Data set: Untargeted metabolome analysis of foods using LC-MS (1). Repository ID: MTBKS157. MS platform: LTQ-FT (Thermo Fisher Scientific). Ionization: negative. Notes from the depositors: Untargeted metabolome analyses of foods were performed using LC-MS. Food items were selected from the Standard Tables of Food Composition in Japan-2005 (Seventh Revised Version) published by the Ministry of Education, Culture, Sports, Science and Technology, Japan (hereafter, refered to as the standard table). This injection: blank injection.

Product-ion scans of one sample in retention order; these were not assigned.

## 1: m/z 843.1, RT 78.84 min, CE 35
449.2   771
484.3   512
708.5   663
714.6   676
799.7   420
812.6   999
822.9   760
824.4   968
825.0   967
843.3   558

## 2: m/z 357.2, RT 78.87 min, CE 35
229.0   40
323.2   108
339.2   999
341.3   120

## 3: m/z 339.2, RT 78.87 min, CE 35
183.0   299
184.0   74
271.3   41
291.4   96
295.2   202
321.3   999
322.2   62
323.4   172

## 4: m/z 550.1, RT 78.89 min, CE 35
201.9   116
218.9   84
219.9   671
454.2   999
503.9   308
506.1   113
514.2   519
531.2   140
532.6   79
535.1   130

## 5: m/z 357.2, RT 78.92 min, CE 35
285.2   44
299.3   40
313.3   43
323.4   125
339.3   999
341.3   108

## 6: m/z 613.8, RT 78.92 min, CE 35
382.0   756
444.2   241
451.4   273
555.9   400
568.0   564
569.6   438
578.2   447
582.0   344
595.3   653
596.5   999

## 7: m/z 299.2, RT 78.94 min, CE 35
237.2   48
239.3   53
253.2   119
255.2   999
256.2   127
263.5   80
281.3   572
282.2   93
283.3   244

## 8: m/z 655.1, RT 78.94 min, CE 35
259.0   46
447.2   999
524.6   41
538.3   49
565.2   60
608.7   41
611.1   44
627.2   762
636.9   54

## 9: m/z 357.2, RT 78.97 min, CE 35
215.2   43
285.3   51
311.0   55
323.1   119
339.4   999
341.3   169

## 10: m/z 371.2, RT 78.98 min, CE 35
301.1   64
325.6   45
327.2   108
335.4   48
341.7   49
353.4   999
355.2   55

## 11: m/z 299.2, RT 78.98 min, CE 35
253.3   93
255.2   999
256.4   47
263.1   116
281.4   496
283.1   363
284.2   70

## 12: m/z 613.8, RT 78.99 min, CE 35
281.8   496
366.0   341
517.6   462
553.3   280
567.9   770
570.1   664
571.0   403
572.1   280
595.5   843
596.3   999

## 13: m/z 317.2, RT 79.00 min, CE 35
300.2   999

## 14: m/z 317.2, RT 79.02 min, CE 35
299.3   999

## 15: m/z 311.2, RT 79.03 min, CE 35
183.0   837
184.1   153
197.1   76
239.2   57
247.1   103
249.3   86
266.7   66
267.4   132
293.2   999
311.3   288

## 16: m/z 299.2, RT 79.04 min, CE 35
237.2   59
253.2   42
255.2   999
256.3   118
262.0   59
263.1   126
263.8   80
271.1   42
281.2   578
283.1   463

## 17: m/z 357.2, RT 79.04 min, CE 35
313.1   60
341.4   999
343.2   62

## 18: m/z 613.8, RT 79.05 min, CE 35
359.0   382
428.7   242
489.0   322
521.3   269
567.1   320
578.0   303
595.2   447
596.1   999
597.0   258
605.0   306

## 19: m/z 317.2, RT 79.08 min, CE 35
299.2   999

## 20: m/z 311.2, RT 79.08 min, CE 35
170.0   60
183.0   999
184.1   220
197.0   125
239.1   70
247.4   123
249.2   85
267.1   168
293.3   787
311.3   143

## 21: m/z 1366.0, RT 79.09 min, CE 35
1158.3   999

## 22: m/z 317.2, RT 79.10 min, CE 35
300.3   999

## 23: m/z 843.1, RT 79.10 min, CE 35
481.2   629
482.4   470
494.6   434
627.3   387
640.8   401
777.7   999
798.4   363
806.9   483
824.7   476
827.6   365

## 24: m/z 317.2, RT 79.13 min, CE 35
299.3   999

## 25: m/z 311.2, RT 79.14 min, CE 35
182.9   999
183.9   183
196.9   132
225.1   74
242.5   74
249.4   115
253.3   47
267.2   253
293.2   860
311.2   275

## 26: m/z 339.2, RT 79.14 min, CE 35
183.0   290
291.3   71
295.2   45
321.3   999
323.4   218
339.3   43

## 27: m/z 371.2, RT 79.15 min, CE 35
337.3   190
355.3   999
357.1   65

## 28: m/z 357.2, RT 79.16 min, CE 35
313.1   47
341.3   999
343.2   124

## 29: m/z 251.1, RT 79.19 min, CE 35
193.1   39
194.1   75
195.1   112
207.2   159
208.3   77
209.3   88
222.0   88
223.2   139
233.1   93
251.1   999

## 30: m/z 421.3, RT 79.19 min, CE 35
263.3   127
325.3   389
339.2   183
341.5   190
357.4   999
375.1   632
379.6   244
385.3   295
403.3   907
406.2   128

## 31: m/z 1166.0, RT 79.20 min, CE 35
806.0   109
905.8   155
1006.1   999
1151.8   41
1157.9   84

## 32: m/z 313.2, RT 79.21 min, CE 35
185.0   170
186.1   51
251.3   179
253.3   46
264.5   44
267.4   126
269.3   183
293.2   123
295.2   999
297.4   89

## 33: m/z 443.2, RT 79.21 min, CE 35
312.0   298
335.3   236
353.2   367
355.1   405
397.2   744
406.2   323
408.3   284
424.3   999
425.1   959
425.9   248

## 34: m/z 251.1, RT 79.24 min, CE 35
96.9   62
99.1   58
194.1   54
206.9   280
208.1   181
209.1   137
222.0   62
223.1   180
233.0   149
251.2   999

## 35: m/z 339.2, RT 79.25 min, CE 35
183.0   253
184.0   66
295.1   148
321.3   999
323.2   149

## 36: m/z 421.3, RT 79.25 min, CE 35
273.1   246
325.4   351
339.5   357
357.2   819
375.2   987
383.5   365
402.6   564
403.5   999
405.0   301
405.6   278

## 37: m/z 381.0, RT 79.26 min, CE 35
119.1   134
203.2   118
231.2   140
308.0   205
325.4   164
334.5   191
337.4   434
353.1   138
363.1   999
364.0   323

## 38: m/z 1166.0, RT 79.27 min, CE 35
1005.9   999
1136.7   74
1141.4   107
1146.3   103

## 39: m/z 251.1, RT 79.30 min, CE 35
134.9   69
190.9   69
195.0   68
206.9   89
209.3   372
221.2   52
223.2   108
224.5   55
232.2   74
251.0   999

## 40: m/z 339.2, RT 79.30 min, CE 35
183.0   371
184.0   56
295.2   122
321.3   999
323.3   200
339.3   55

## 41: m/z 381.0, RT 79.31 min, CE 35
169.0   346
312.9   212
313.5   198
325.1   197
326.2   203
337.1   947
343.3   298
345.3   287
362.2   375
363.2   999

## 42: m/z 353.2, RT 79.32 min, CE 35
259.2   177
335.4   999
337.3   182

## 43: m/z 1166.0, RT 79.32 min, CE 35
1005.9   999
1081.6   67
1146.2   99
1147.6   62

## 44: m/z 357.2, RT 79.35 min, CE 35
323.4   130
339.3   999
341.2   113

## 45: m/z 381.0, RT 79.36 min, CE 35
168.9   131
231.0   174
269.3   195
335.2   172
336.4   180
337.1   999
341.0   123
345.1   447
362.5   343
363.3   945

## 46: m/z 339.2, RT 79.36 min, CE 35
183.0   230
184.0   63
295.3   42
321.3   999
323.3   107
339.4   48

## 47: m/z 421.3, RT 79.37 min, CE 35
311.3   106
321.5   103
325.4   531
339.2   169
357.2   889
375.2   222
376.4   160
377.2   231
402.5   130
403.3   999

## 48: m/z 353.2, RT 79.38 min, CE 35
259.2   164
309.2   81
317.2   59
319.2   43
335.2   999
336.3   53
337.2   166

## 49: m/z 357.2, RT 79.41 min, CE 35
271.2   47
285.4   48
299.3   60
323.3   128
339.4   999
341.3   166

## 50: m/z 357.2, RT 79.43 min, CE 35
341.3   999
343.2   84

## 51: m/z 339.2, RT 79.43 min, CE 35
183.0   256
184.0   62
295.2   52
321.2   999
323.4   259

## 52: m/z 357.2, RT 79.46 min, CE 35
313.3   75
323.3   91
339.3   999
341.3   222

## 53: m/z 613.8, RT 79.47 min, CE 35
399.4   572
492.7   405
516.7   918
517.7   604
529.2   296
567.6   310
569.3   964
577.0   287
596.2   999
604.0   480

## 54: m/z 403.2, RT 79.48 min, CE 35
185.1   112
246.0   94
303.3   121
335.3   299
339.4   607
341.1   104
357.3   748
359.0   121
367.3   280
385.3   999

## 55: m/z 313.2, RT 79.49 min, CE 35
183.3   90
185.1   227
197.3   107
251.3   200
253.1   105
267.2   165
269.2   360
293.8   68
295.2   999
297.4   204

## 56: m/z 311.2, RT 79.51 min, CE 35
169.8   63
183.0   999
184.1   178
196.9   111
239.0   66
249.3   117
253.2   82
267.3   164
293.2   895
311.2   238

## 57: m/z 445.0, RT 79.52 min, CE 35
381.0   999
409.2   46
427.1   70

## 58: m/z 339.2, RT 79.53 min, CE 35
183.0   278
184.0   49
295.2   68
321.2   999
323.4   194
339.4   41

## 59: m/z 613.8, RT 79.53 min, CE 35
455.9   445
469.4   278
541.5   411
551.6   280
563.8   380
567.3   761
567.9   657
570.1   401
595.1   795
596.2   999

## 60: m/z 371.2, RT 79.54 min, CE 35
327.1   88
335.1   75
353.3   999
355.3   60

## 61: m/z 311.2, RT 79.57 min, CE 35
183.0   999
184.0   191
239.2   105
242.9   108
249.4   77
251.3   56
267.1   155
293.3   857
295.1   61
311.3   181

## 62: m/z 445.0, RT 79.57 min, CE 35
381.1   999
399.1   54

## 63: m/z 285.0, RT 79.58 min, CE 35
169.1   57
223.2   45
225.2   44
241.2   175
257.3   49
267.0   999
269.1   44
285.2   165

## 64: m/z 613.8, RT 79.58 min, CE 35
264.9   218
508.6   224
524.6   235
528.7   158
542.1   364
542.8   195
567.3   694
570.2   644
595.9   999
596.7   181

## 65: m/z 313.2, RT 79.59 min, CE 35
185.0   220
197.3   144
215.0   136
251.3   672
253.4   145
269.3   457
270.3   165
293.0   291
295.3   999
297.2   201

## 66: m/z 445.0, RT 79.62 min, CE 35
381.1   999

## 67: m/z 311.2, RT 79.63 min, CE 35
183.1   999
184.1   245
197.2   93
211.3   86
225.2   96
247.4   100
249.0   120
267.2   179
293.2   817
311.3   138

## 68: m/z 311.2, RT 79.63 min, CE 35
183.0   999
184.0   159
185.0   58
197.0   92
197.8   87
247.3   91
253.3   53
267.2   188
293.2   823
311.2   108

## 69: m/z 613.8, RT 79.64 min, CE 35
243.3   106
387.1   105
470.3   125
477.2   167
518.3   202
546.2   115
567.0   220
568.7   281
570.5   131
595.7   999

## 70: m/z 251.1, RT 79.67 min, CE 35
183.0   66
195.2   128
206.6   148
207.2   269
208.2   191
209.3   288
221.2   66
223.2   194
232.8   373
251.1   999

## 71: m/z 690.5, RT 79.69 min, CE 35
341.4   403
582.2   999
632.9   177
644.2   295
645.6   398
664.3   415
671.9   967
672.6   294
675.2   222
690.9   213

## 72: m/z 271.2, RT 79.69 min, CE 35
130.8   113
198.8   116
209.3   552
211.1   121
225.3   291
227.1   983
229.0   207
241.1   165
253.2   999
255.2   252

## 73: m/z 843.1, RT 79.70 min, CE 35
494.3   387
554.0   453
719.3   775
753.4   468
771.5   287
797.1   907
798.4   674
799.4   999
801.7   655
824.4   358

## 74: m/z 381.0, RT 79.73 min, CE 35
118.9   458
168.9   800
231.1   999
239.0   245
312.5   491
335.4   214
343.8   214
362.5   689
363.5   431
381.0   568

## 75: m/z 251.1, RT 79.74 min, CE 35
181.0   73
183.4   72
193.1   95
195.1   155
207.1   280
208.1   117
209.1   204
223.1   149
233.0   266
251.2   999

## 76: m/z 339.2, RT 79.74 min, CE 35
183.1   326
183.8   40
253.3   44
321.2   999
323.3   162

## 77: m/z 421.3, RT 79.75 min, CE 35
159.7   167
208.4   211
325.3   409
353.2   184
357.4   999
361.3   220
375.0   266
377.3   355
384.9   201
403.4   963

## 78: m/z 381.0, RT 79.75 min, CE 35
119.0   158
198.0   173
267.0   151
301.2   218
313.1   999
335.2   379
337.5   599
346.0   461
353.4   199
363.2   537

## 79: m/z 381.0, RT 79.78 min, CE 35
118.9   468
139.4   325
181.1   999
230.9   299
249.2   325
313.2   580
335.5   921
349.8   684
361.2   361
381.1   529

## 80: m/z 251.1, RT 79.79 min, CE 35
183.3   40
195.1   105
206.1   87
207.2   261
208.3   83
209.2   270
222.1   69
224.0   53
233.3   97
251.1   999

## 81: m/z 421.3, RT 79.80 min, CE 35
199.3   100
253.2   105
255.1   85
309.3   96
325.1   630
339.4   601
357.4   480
362.2   277
375.2   263
403.1   999

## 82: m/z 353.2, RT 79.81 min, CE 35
259.3   245
271.4   42
335.3   999
337.0   159

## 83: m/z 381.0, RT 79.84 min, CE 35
119.0   905
169.0   999
231.2   843
305.0   260
310.2   214
337.1   266
361.0   271
363.1   859
363.8   222
381.1   224

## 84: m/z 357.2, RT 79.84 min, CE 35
323.3   91
339.2   999
341.2   116

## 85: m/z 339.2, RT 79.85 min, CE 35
183.0   299
184.0   97
295.2   55
321.3   999
322.0   60
323.3   105
339.4   41

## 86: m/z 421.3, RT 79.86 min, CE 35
226.9   163
271.0   146
283.8   143
325.3   486
341.1   220
357.4   999
363.1   134
374.6   280
403.2   466
412.5   204

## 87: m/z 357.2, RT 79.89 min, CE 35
315.2   40
323.3   82
339.3   999
341.3   107

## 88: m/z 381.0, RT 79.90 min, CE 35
168.9   384
230.9   220
269.2   256
288.7   182
291.5   175
313.4   285
336.1   283
337.5   452
363.3   999
364.2   181

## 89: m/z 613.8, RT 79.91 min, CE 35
391.8   234
509.9   232
514.5   209
566.2   342
567.2   435
568.0   270
569.6   201
595.6   999
596.6   293
597.3   205

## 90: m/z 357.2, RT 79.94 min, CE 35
271.2   55
323.3   121
339.3   999
341.3   160

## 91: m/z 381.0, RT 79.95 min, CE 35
319.6   268
331.9   174
335.9   213
337.5   238
338.4   286
339.3   94
354.0   103
363.2   999
364.2   297
365.6   130

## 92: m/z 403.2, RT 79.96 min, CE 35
197.3   194
254.7   128
269.5   106
314.1   140
339.3   923
356.7   265
357.3   301
380.0   103
385.3   999
403.0   99

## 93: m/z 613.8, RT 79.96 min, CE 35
412.4   428
413.1   484
436.2   728
510.4   366
527.3   500
540.1   676
542.3   400
591.5   999
595.2   907
596.0   738

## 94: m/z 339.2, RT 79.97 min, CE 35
183.0   306
238.9   50
271.1   47
295.4   87
321.3   999
323.3   181
339.4   41

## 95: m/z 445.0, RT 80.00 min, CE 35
381.0   999

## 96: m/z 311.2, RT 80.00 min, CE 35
170.1   79
183.0   999
184.0   350
197.1   98
239.2   64
249.4   89
251.2   69
267.3   288
293.2   913
311.2   141

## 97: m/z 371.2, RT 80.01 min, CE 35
283.2   45
327.2   66
353.4   999

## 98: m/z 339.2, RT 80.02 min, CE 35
183.0   307
197.0   44
295.1   86
321.2   999
323.4   121

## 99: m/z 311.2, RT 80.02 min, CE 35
182.9   999
184.2   124
197.1   78
225.2   67
239.2   83
248.7   79
249.3   130
267.2   311
293.1   802
311.3   168

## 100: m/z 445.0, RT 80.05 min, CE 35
381.1   999
